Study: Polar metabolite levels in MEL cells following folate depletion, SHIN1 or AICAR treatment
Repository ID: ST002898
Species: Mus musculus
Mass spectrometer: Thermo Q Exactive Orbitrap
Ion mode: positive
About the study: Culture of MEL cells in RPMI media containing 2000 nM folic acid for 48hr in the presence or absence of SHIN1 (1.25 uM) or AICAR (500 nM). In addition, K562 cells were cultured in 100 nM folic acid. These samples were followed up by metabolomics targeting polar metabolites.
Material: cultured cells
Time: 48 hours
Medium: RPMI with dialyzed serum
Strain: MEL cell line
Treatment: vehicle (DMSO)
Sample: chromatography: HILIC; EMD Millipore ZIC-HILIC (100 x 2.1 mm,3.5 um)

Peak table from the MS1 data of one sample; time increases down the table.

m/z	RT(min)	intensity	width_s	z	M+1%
282.109	3.23	7.7e5	16	-	-
236.077	3.23	7.5e5	26	-	-
217.087	3.23	5.8e5	10	-	-
419.147	3.23	5.8e5	7	-	-
318.135	3.23	4.6e5	6	-	-
325.124	3.23	3.5e5	10	-	-
230.103	3.23	3.3e5	9	-	-
228.135	3.23	3.2e5	13	-	-
509.093	3.23	3.2e5	7	-	-
322.077	3.23	3.1e5	19	-	-
130.087	3.23	2.8e5	11	-	-
260.096	3.23	2.6e5	16	-	-
348.104	3.23	2.5e5	13	-	-
391.152	3.23	2.1e6	7	1	13
319.131	3.23	2.0e6	10	1	16
390.156	3.23	4.7e5	7	-	-
214.069	3.25	1.2e6	13	-	-
114.055	3.25	7.7e5	17	-	-
495.127	3.25	7.3e5	7	1	15
193.084	3.25	5.8e5	10	-	-
340.133	3.25	4.3e5	9	-	-
185.112	3.25	3.1e5	10	-	-
423.125	3.25	2.9e5	9	-	-
511.159	3.25	2.9e5	10	1	20
411.161	3.25	2.7e5	6	-	-
318.043	3.25	2.6e5	11	-	-
253.129	3.25	2.5e5	17	-	-
374.038	3.25	2.5e5	10	-	-
355.135	3.25	2.5e5	9	-	-
104.107	3.25	2.5e5	7	-	-
246.097	3.27	1.9e6	20	-	-
161.092	3.27	6.4e5	17	-	-
148.097	3.27	4.6e5	19	-	-
175.072	3.27	4.5e5	26	-	-
494.130	3.27	3.8e5	7	-	-
455.102	3.27	3.5e5	9	-	-
312.137	3.27	2.7e5	7	-	-
322.125	3.27	2.6e5	16	-	-
261.061	3.28	1.1e6	16	1	4
391.104	3.28	7.4e5	9	-	-
